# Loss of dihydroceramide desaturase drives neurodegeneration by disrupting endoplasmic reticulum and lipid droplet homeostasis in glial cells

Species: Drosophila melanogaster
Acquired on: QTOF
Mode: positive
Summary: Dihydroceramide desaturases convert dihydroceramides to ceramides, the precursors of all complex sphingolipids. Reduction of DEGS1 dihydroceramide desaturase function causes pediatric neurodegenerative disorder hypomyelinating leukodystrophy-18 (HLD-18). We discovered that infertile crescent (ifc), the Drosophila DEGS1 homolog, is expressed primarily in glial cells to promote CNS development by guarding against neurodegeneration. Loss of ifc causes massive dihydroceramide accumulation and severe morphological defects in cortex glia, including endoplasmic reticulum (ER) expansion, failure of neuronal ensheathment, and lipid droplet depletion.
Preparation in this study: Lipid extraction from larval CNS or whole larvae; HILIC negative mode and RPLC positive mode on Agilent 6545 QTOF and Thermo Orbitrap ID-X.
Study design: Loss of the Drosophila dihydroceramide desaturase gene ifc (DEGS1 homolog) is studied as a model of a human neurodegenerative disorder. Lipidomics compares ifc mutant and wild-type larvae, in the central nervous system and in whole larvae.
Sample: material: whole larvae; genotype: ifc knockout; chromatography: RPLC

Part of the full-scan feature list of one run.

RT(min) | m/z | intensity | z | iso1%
1.29 | 688.154 | 1.9e3 | - | -
1.29 | 662.342 | 1.4e3 | - | -
1.30 | 364.065 | 7.9e3 | - | -
1.30 | 646.340 | 7.4e3 | 2 | 42
1.30 | 288.228 | 6.8e3 | - | -
1.30 | 118.065 | 6.6e3 | - | -
1.30 | 416.285 | 6.2e3 | - | -
1.30 | 355.234 | 5.9e3 | - | -
1.30 | 203.010 | 5.8e3 | - | -
1.30 | 546.287 | 5.8e3 | 2 | 43
1.30 | 928.268 | 4.9e3 | - | -
1.30 | 428.213 | 4.9e3 | - | -
1.30 | 460.251 | 4.7e3 | - | -
1.30 | 489.244 | 4.6e3 | - | -
1.30 | 1132.539 | 3.7e3 | 2 | 146
1.30 | 675.334 | 3.6e3 | - | -
1.30 | 424.195 | 3.5e3 | - | -
1.30 | 321.700 | 3.3e3 | - | -
1.30 | 531.295 | 3.1e3 | - | -
1.30 | 448.229 | 3.1e3 | - | -
1.30 | 279.686 | 2.9e3 | - | -
1.30 | 112.050 | 2.8e3 | - | -
1.30 | 431.243 | 2.7e3 | - | -
1.30 | 423.090 | 2.7e3 | - | -
1.30 | 610.095 | 2.5e3 | - | -
1.30 | 667.230 | 2.3e3 | - | -
1.30 | 639.344 | 2.3e3 | - | -
1.30 | 117.057 | 2.3e3 | - | -
1.30 | 603.314 | 1.5e3 | - | -
1.30 | 286.213 | 9.4e3 | - | -
1.30 | 261.038 | 7.9e3 | - | -
1.30 | 137.047 | 6.7e3 | - | -
1.30 | 279.155 | 6.5e3 | - | -
1.30 | 260.055 | 6.2e3 | - | -
1.30 | 766.215 | 6.2e3 | - | -
1.30 | 207.005 | 5.5e3 | - | -
1.30 | 352.063 | 4.6e3 | - | -
1.30 | 601.333 | 4.5e3 | - | -
1.30 | 333.170 | 4.4e3 | - | -
1.30 | 410.168 | 4.2e3 | - | -
1.30 | 684.255 | 4.1e3 | - | -
1.30 | 91.054 | 3.7e3 | - | -
1.30 | 342.141 | 3.7e3 | - | -
1.30 | 97.028 | 3.5e3 | - | -
1.30 | 346.127 | 3.5e3 | - | -
1.30 | 119.036 | 3.2e3 | - | -
1.30 | 227.011 | 3.0e3 | - | -
1.30 | 152.057 | 2.8e3 | - | -
1.30 | 389.238 | 2.8e3 | - | -
1.30 | 81.034 | 2.8e3 | - | -
1.30 | 316.143 | 2.6e3 | - | -
1.30 | 416.160 | 2.6e3 | - | -
1.30 | 219.005 | 2.5e3 | - | -
1.30 | 317.218 | 2.5e3 | - | -
1.30 | 698.381 | 2.4e3 | - | -
1.30 | 499.287 | 2.4e3 | - | -
1.30 | 198.032 | 2.4e3 | - | -
1.30 | 432.152 | 2.3e3 | - | -
1.30 | 363.180 | 2.0e3 | - | -
1.30 | 444.173 | 2.0e3 | - | -
1.30 | 293.171 | 2.0e3 | - | -
1.30 | 436.242 | 2.0e3 | - | -
1.30 | 303.200 | 1.8e3 | - | -
1.31 | 604.163 | 9.4e3 | - | -
1.31 | 260.197 | 9.4e3 | - | -
1.31 | 273.145 | 8.4e3 | - | -
1.31 | 248.114 | 8.0e3 | - | -
1.31 | 304.162 | 7.0e3 | - | -
1.31 | 166.063 | 6.9e3 | - | -
1.31 | 274.211 | 6.8e3 | - | -
1.31 | 294.145 | 6.7e3 | - | -
1.31 | 274.186 | 6.5e3 | - | -
1.31 | 205.154 | 6.4e3 | - | -
1.31 | 244.130 | 6.3e3 | - | -
1.31 | 325.113 | 5.7e3 | - | -
1.31 | 288.202 | 5.2e3 | - | -
1.31 | 1135.018 | 4.6e3 | 2 | 143
1.31 | 302.136 | 4.6e3 | - | -
1.31 | 62.963 | 4.4e3 | - | -
1.31 | 221.150 | 3.9e3 | - | -
1.31 | 98.096 | 3.8e3 | - | -
1.31 | 247.141 | 3.8e3 | - | -
1.31 | 224.113 | 3.7e3 | - | -
1.31 | 268.103 | 3.1e3 | - | -
1.31 | 234.100 | 3.1e3 | - | -
1.31 | 253.130 | 3.0e3 | - | -
1.31 | 252.108 | 3.0e3 | - | -
1.31 | 244.165 | 2.9e3 | - | -
1.31 | 191.139 | 2.8e3 | - | -
1.31 | 338.182 | 2.3e3 | - | -
1.31 | 219.169 | 2.0e3 | - | -
1.31 | 80.049 | 1.9e3 | - | -
1.31 | 285.120 | 1.7e3 | - | -
1.32 | 124.087 | 8.8e3 | - | -
1.32 | 272.172 | 7.0e3 | - | -
1.32 | 432.222 | 6.3e3 | - | -
1.32 | 225.123 | 6.0e3 | - | -
1.32 | 114.101 | 5.6e3 | - | -
1.32 | 399.146 | 5.3e3 | - | -
1.32 | 229.130 | 5.2e3 | - | -
1.32 | 150.077 | 4.7e3 | - | -
1.32 | 133.098 | 3.9e3 | - | -
1.32 | 98.060 | 3.6e3 | - | -
1.32 | 445.072 | 3.3e3 | - | -
1.32 | 357.056 | 3.3e3 | - | -
1.32 | 626.144 | 3.3e3 | - | -
1.32 | 97.075 | 2.6e3 | - | -
1.32 | 116.105 | 2.6e3 | - | -
1.32 | 187.108 | 2.4e3 | - | -
1.32 | 157.106 | 2.3e3 | - | -
1.32 | 407.229 | 2.3e3 | - | -
1.32 | 129.103 | 2.3e3 | - | -
1.32 | 273.228 | 2.1e3 | - | -
1.32 | 467.095 | 2.0e3 | - | -
1.33 | 1146.008 | 9.5e3 | 2 | 130
1.33 | 100.076 | 9.2e3 | - | -
1.33 | 171.149 | 8.1e3 | - | -
1.33 | 103.039 | 7.5e3 | - | -
1.33 | 370.052 | 7.3e3 | - | -
1.33 | 265.112 | 6.5e3 | - | -
1.33 | 122.071 | 6.2e3 | - | -
1.33 | 230.186 | 5.6e3 | - | -
1.33 | 102.091 | 5.5e3 | - | -
1.33 | 221.019 | 4.8e3 | - | -
1.33 | 389.121 | 4.7e3 | - | -
1.33 | 625.134 | 3.3e3 | - | -
1.33 | 290.084 | 3.1e3 | - | -
1.33 | 421.112 | 2.7e3 | - | -
1.33 | 300.004 | 2.7e3 | - | -
1.33 | 1153.998 | 2.5e3 | 2 | 158
1.33 | 144.048 | 2.1e3 | - | -
1.33 | 241.116 | 2.0e3 | - | -
1.33 | 304.101 | 1.7e3 | - | -
1.33 | 298.993 | 1.3e3 | - | -
1.34 | 327.994 | 5.8e3 | - | -
1.34 | 648.126 | 5.2e3 | - | -
1.34 | 179.090 | 4.4e3 | - | -
1.34 | 543.132 | 3.8e3 | - | -
1.34 | 559.100 | 3.8e3 | - | -
1.34 | 220.072 | 3.3e3 | - | -
1.34 | 374.106 | 3.3e3 | - | -
1.34 | 647.117 | 3.2e3 | - | -
1.34 | 707.221 | 2.9e3 | - | -
1.34 | 380.167 | 2.2e3 | - | -
1.34 | 391.241 | 2.2e3 | - | -
1.34 | 180.076 | 2.1e3 | - | -
1.34 | 602.143 | 1.9e3 | - | -
1.34 | 226.106 | 1.9e3 | - | -
1.34 | 198.973 | 1.7e3 | - | -
1.34 | 247.105 | 1.5e3 | - | -
1.34 | 326.981 | 1.5e3 | - | -
1.35 | 485.064 | 9.6e3 | 1 | 17
1.35 | 260.027 | 8.9e3 | - | -
1.35 | 238.967 | 5.3e3 | - | -
1.35 | 191.075 | 4.1e3 | - | -
1.35 | 90.977 | 3.7e3 | - | -
1.35 | 374.038 | 3.3e3 | - | -
1.35 | 501.079 | 3.3e3 | - | -
1.35 | 321.985 | 3.1e3 | - | -
1.35 | 392.035 | 2.6e3 | - | -
1.35 | 226.951 | 2.4e3 | - | -
1.35 | 266.121 | 2.4e3 | - | -
1.35 | 320.975 | 2.3e3 | - | -
1.35 | 223.032 | 2.3e3 | - | -
1.35 | 235.057 | 2.0e3 | - | -
1.35 | 261.093 | 2.0e3 | - | -
1.35 | 216.923 | 2.0e3 | - | -
1.35 | 387.088 | 1.5e3 | - | -
1.35 | 569.068 | 1.5e3 | - | -
1.35 | 670.109 | 1.5e3 | - | -
1.35 | 827.179 | 1.4e3 | - | -
1.35 | 173.139 | 8.2e3 | - | -
1.35 | 352.055 | 5.8e3 | - | -
1.35 | 264.014 | 5.3e3 | - | -
1.35 | 145.049 | 4.9e3 | - | -
1.35 | 88.076 | 3.4e3 | - | -
1.35 | 491.052 | 2.7e3 | - | -
1.35 | 124.937 | 2.5e3 | - | -
1.35 | 231.146 | 2.5e3 | - | -
1.35 | 559.038 | 1.6e3 | - | -
1.35 | 266.012 | 1.6e3 | - | -
1.35 | 285.996 | 1.6e3 | - | -
1.35 | 222.889 | 1.5e3 | - | -
1.35 | 343.967 | 1.4e3 | - | -
1.35 | 549.009 | 1.3e3 | - | -
1.36 | 142.948 | 7.0e3 | - | -
1.36 | 87.044 | 6.1e3 | - | -
1.36 | 481.022 | 4.7e3 | - | -
1.36 | 82.945 | 4.2e3 | - | -
1.36 | 164.008 | 3.8e3 | - | -
1.36 | 483.021 | 3.2e3 | - | -
1.36 | 232.959 | 2.6e3 | - | -
1.36 | 543.023 | 2.2e3 | - | -
1.36 | 538.982 | 2.2e3 | - | -
1.36 | 254.941 | 1.8e3 | - | -
1.36 | 540.979 | 1.6e3 | - | -
1.36 | 511.174 | 1.6e3 | - | -
1.36 | 823.138 | 1.5e3 | - | -
1.36 | 556.122 | 1.4e3 | - | -
1.37 | 180.904 | 6.9e3 | - | -
1.37 | 765.180 | 4.7e3 | 1 | 43
1.37 | 152.032 | 4.1e3 | - | -
1.37 | 207.972 | 3.2e3 | - | -
1.37 | 534.146 | 2.3e3 | - | -
1.37 | 556.954 | 2.2e3 | - | -
1.37 | 274.090 | 2.1e3 | - | -
1.37 | 390.012 | 1.5e3 | - | -
1.37 | 554.956 | 1.4e3 | - | -
1.37 | 558.996 | 1.4e3 | - | -
1.38 | 192.026 | 8.7e3 | - | -
1.38 | 214.006 | 5.7e3 | - | -
1.38 | 96.921 | 5.5e3 | - | -
1.38 | 101.071 | 5.1e3 | - | -
1.38 | 236.997 | 4.8e3 | - | -
1.38 | 496.997 | 3.6e3 | - | -
1.38 | 192.159 | 3.2e3 | - | -
1.38 | 224.028 | 2.9e3 | - | -
1.38 | 254.019 | 2.3e3 | - | -
1.38 | 98.919 | 2.1e3 | - | -
1.38 | 258.980 | 2.0e3 | - | -
1.38 | 279.988 | 1.6e3 | - | -
1.38 | 132.987 | 1.6e3 | - | -
1.38 | 271.965 | 1.5e3 | - | -
1.39 | 151.048 | 5.7e3 | - | -
1.39 | 114.893 | 4.9e3 | - | -
1.39 | 185.990 | 3.5e3 | - | -
1.39 | 252.972 | 2.9e3 | - | -
1.39 | 498.995 | 2.5e3 | - | -
1.39 | 274.953 | 1.9e3 | - | -
1.39 | 519.140 | 1.3e3 | - | -
1.40 | 112.895 | 7.9e3 | - | -
1.40 | 177.024 | 6.9e3 | - | -
1.40 | 501.038 | 4.3e3 | - | -
1.40 | 533.157 | 4.0e3 | - | -
1.40 | 178.992 | 3.3e3 | - | -
1.40 | 155.042 | 2.8e3 | - | -
1.40 | 207.999 | 2.7e3 | - | -
1.40 | 347.094 | 2.7e3 | - | -
1.40 | 276.001 | 2.5e3 | - | -
1.40 | 506.136 | 1.9e3 | - | -
1.40 | 368.030 | 1.5e3 | - | -
1.40 | 517.054 | 1.4e3 | - | -
1.40 | 204.060 | 1.4e3 | - | -
1.40 | 214.140 | 1.3e3 | - | -
1.40 | 579.113 | 1.3e3 | - | -
1.40 | 148.061 | 9.1e3 | - | -
1.40 | 140.068 | 7.9e3 | - | -
1.40 | 449.067 | 6.9e3 | 1 | 16
1.40 | 134.019 | 4.8e3 | - | -
1.40 | 185.032 | 4.4e3 | - | -
1.40 | 205.068 | 3.4e3 | - | -
1.40 | 229.980 | 3.2e3 | - | -
1.40 | 244.012 | 2.8e3 | - | -
1.40 | 120.966 | 2.4e3 | - | -
1.40 | 201.964 | 2.3e3 | - | -
1.40 | 223.946 | 2.3e3 | - | -
1.40 | 528.106 | 2.1e3 | - | -
1.40 | 568.162 | 1.8e3 | - | -
1.40 | 216.948 | 1.8e3 | - | -
1.40 | 150.013 | 1.7e3 | - | -
1.40 | 549.131 | 1.7e3 | - | -
1.40 | 158.922 | 1.6e3 | - | -
1.40 | 476.135 | 1.5e3 | - | -
1.40 | 88.039 | 1.5e3 | - | -
1.40 | 274.165 | 1.5e3 | - | -
1.40 | 194.966 | 1.4e3 | - | -
1.40 | 209.010 | 1.4e3 | - | -
1.40 | 595.087 | 1.4e3 | - | -
1.40 | 512.971 | 1.3e3 | - | -
1.40 | 572.096 | 1.3e3 | - | -
1.40 | 152.055 | 1.3e3 | - | -
1.40 | 783.152 | 1.3e3 | - | -
1.41 | 164.029 | 6.5e3 | - | -
1.41 | 455.012 | 3.9e3 | - | -
1.41 | 196.877 | 3.1e3 | - | -
1.41 | 781.154 | 2.7e3 | - | -
1.41 | 200.974 | 2.2e3 | - | -
1.41 | 214.990 | 2.1e3 | - | -
1.41 | 306.081 | 1.8e3 | - | -
1.41 | 334.210 | 1.6e3 | - | -
1.41 | 457.010 | 1.5e3 | - | -
1.41 | 245.954 | 1.4e3 | - | -
1.41 | 232.922 | 1.3e3 | - | -
1.42 | 242.019 | 7.0e3 | - | -
1.42 | 120.065 | 6.1e3 | - | -
1.42 | 138.054 | 5.0e3 | - | -
1.42 | 147.044 | 4.6e3 | - | -
1.42 | 200.065 | 3.9e3 | - | -
1.42 | 222.988 | 3.5e3 | - | -
1.42 | 159.027 | 3.1e3 | - | -
1.42 | 180.003 | 3.1e3 | - | -
1.42 | 322.056 | 2.4e3 | - | -
1.42 | 502.151 | 2.1e3 | - | -
1.42 | 535.125 | 1.8e3 | - | -
1.42 | 432.170 | 1.6e3 | - | -
1.42 | 315.104 | 1.3e3 | - | -
1.42 | 544.081 | 1.3e3 | - | -
1.43 | 292.198 | 8.6e3 | 1 | 18
1.43 | 380.126 | 7.5e3 | - | -
1.43 | 216.014 | 6.8e3 | - | -
1.43 | 213.075 | 4.3e3 | - | -
1.43 | 162.050 | 3.4e3 | - | -
1.43 | 230.964 | 2.3e3 | - | -
1.43 | 204.086 | 2.1e3 | - | -
1.43 | 191.982 | 2.0e3 | - | -
1.43 | 190.050 | 1.9e3 | - | -
1.43 | 363.071 | 1.8e3 | - | -
1.43 | 126.021 | 1.5e3 | - | -
1.43 | 236.045 | 1.5e3 | - | -
1.43 | 162.074 | 1.4e3 | - | -
1.43 | 96.076 | 1.4e3 | - | -
1.43 | 246.938 | 1.3e3 | - | -
1.44 | 260.053 | 8.6e3 | - | -
1.44 | 70.064 | 7.2e3 | - | -
1.44 | 90.054 | 7.0e3 | - | -
1.44 | 192.038 | 5.1e3 | - | -
1.44 | 208.981 | 4.1e3 | - | -
1.44 | 269.089 | 2.5e3 | - | -
1.44 | 257.994 | 2.2e3 | - | -
1.44 | 364.138 | 2.0e3 | - | -
1.44 | 219.026 | 1.8e3 | - | -
1.44 | 209.091 | 1.7e3 | - | -
1.44 | 231.988 | 1.7e3 | - | -
1.44 | 347.089 | 1.6e3 | - | -
1.44 | 384.152 | 1.5e3 | - | -
1.44 | 273.049 | 1.4e3 | - | -
1.44 | 163.060 | 1.4e3 | - | -
1.44 | 152.055 | 1.3e3 | - | -
1.44 | 144.101 | 9.4e3 | 1 | 10
1.44 | 150.058 | 7.5e3 | - | -
1.44 | 104.053 | 5.9e3 | - | -
1.44 | 133.032 | 5.4e3 | - | -
1.44 | 210.050 | 4.6e3 | - | -
1.44 | 373.136 | 4.2e3 | 1 | 27
1.44 | 56.049 | 3.2e3 | - | -
1.44 | 192.073 | 2.6e3 | - | -
1.44 | 249.061 | 2.2e3 | - | -
1.44 | 331.083 | 1.8e3 | - | -
1.44 | 88.021 | 1.5e3 | - | -
1.44 | 345.060 | 1.4e3 | - | -
1.44 | 112.051 | 1.4e3 | - | -
1.44 | 265.035 | 1.3e3 | - | -
1.44 | 302.130 | 1.3e3 | - | -
1.45 | 347.121 | 3.4e3 | - | -
1.45 | 144.080 | 3.1e3 | - | -
1.45 | 105.044 | 3.0e3 | - | -
1.45 | 133.060 | 2.9e3 | - | -
1.45 | 247.043 | 2.8e3 | - | -
1.45 | 175.000 | 2.7e3 | - | -
1.45 | 149.061 | 2.7e3 | - | -
1.45 | 69.069 | 2.4e3 | - | -
1.45 | 474.218 | 2.4e3 | - | -
1.45 | 142.026 | 2.2e3 | - | -
1.45 | 263.139 | 1.9e3 | - | -
1.45 | 292.117 | 1.8e3 | - | -
1.45 | 143.073 | 1.3e3 | - | -
1.46 | 77.038 | 8.0e3 | - | -
1.46 | 131.052 | 7.2e3 | - | -
1.46 | 415.101 | 2.7e3 | - | -
1.46 | 277.031 | 2.5e3 | - | -
1.46 | 268.105 | 2.1e3 | - | -
1.46 | 215.139 | 1.9e3 | - | -
1.46 | 72.080 | 1.9e3 | - | -
1.46 | 251.137 | 1.8e3 | - | -
1.46 | 216.928 | 1.8e3 | - | -
1.46 | 139.051 | 1.7e3 | - | -
1.46 | 79.053 | 1.6e3 | - | -
1.46 | 263.016 | 1.4e3 | - | -
1.46 | 267.108 | 1.4e3 | - | -
1.46 | 238.067 | 1.4e3 | - | -
1.46 | 390.151 | 1.3e3 | - | -
1.46 | 202.070 | 1.3e3 | - | -
1.46 | 227.080 | 1.3e3 | - | -
1.47 | 261.058 | 5.4e3 | - | -
1.47 | 107.048 | 5.2e3 | - | -
1.47 | 180.089 | 5.1e3 | - | -
1.47 | 162.997 | 4.4e3 | - | -
1.47 | 377.145 | 4.4e3 | 1 | 26
1.47 | 146.059 | 3.7e3 | - | -
1.47 | 184.979 | 2.9e3 | - | -
1.47 | 213.123 | 2.9e3 | - | -
1.47 | 150.976 | 2.1e3 | - | -
1.47 | 189.132 | 2.0e3 | - | -
1.47 | 264.081 | 2.0e3 | - | -
1.47 | 280.056 | 1.9e3 | - | -
1.47 | 121.028 | 1.6e3 | - | -
1.47 | 289.090 | 1.6e3 | - | -
1.47 | 406.129 | 1.5e3 | - | -
1.47 | 216.084 | 1.3e3 | - | -
1.47 | 122.054 | 1.3e3 | - | -
1.48 | 135.002 | 5.5e3 | - | -
1.48 | 233.078 | 4.2e3 | - | -
1.48 | 327.192 | 2.9e3 | - | -
1.48 | 200.953 | 2.8e3 | - | -
1.48 | 178.971 | 2.3e3 | - | -
1.48 | 159.092 | 2.2e3 | - | -
1.48 | 346.061 | 2.0e3 | - | -
1.48 | 227.138 | 1.8e3 | - | -
1.48 | 101.108 | 1.3e3 | - | -
1.48 | 368.178 | 1.3e3 | - | -
